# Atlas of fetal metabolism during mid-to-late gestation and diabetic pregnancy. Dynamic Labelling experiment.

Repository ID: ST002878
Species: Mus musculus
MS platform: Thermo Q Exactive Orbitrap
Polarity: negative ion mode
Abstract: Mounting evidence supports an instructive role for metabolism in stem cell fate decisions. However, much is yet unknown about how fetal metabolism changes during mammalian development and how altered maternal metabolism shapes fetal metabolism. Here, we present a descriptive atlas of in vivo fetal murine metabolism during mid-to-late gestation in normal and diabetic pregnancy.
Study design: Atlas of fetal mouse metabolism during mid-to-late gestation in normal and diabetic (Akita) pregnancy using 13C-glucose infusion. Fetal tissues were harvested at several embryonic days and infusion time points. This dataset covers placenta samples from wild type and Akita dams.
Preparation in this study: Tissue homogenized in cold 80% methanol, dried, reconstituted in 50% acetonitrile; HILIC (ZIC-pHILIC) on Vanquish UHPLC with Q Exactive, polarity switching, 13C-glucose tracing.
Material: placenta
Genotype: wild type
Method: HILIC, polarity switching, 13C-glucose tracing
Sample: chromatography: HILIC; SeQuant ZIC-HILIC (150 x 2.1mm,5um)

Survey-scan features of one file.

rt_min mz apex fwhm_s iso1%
3.19 77.9681 1.6e4 67 -
3.24 135.0435 1.2e5 23 -
3.24 105.0453 1.2e5 39 -
3.24 163.0383 1.1e5 26 -
3.24 149.0452 8.8e4 29 -
3.24 203.0310 5.5e4 26 -
3.24 189.0025 4.6e4 29 -
3.24 145.0493 2.9e4 83 -
3.24 159.0757 2.3e4 16 -
3.30 178.0163 1.3e5 33 -
3.30 151.0108 1.1e5 19 -
3.30 172.9927 6.9e4 16 -
3.30 279.0666 6.6e4 19 -
3.30 415.9905 3.4e4 19 -
3.35 351.1309 1.2e5 23 -
3.35 207.0859 5.1e4 26 -
3.35 481.9618 4.2e4 16 -
3.35 208.0599 2.8e4 29 -
3.41 201.0559 9.0e4 38 -
3.41 104.0418 8.3e4 49 -
3.41 79.9552 5.8e4 19 -
3.41 113.0340 5.5e4 16 -
3.41 288.0703 4.3e4 26 -
3.41 213.0629 4.0e4 42 -
3.41 118.0291 3.9e4 32 -
3.41 266.0882 3.3e4 23 -
3.41 521.9544 3.2e4 23 -
3.41 197.0302 3.0e4 39 -
3.46 89.0290 1.4e5 25 -
3.46 89.0356 1.2e5 16 -
3.46 276.0840 7.6e4 26 -
3.46 74.0223 7.5e4 25 -
3.46 114.0226 6.7e4 25 -
3.46 88.9556 4.6e4 22 -
3.46 199.0368 4.2e4 42 -
3.46 145.9818 3.8e4 58 -
3.51 93.0337 1.3e5 25 -
3.51 270.9742 1.0e5 32 -
3.51 192.9965 7.9e4 32 -
3.51 72.0157 5.0e4 25 -
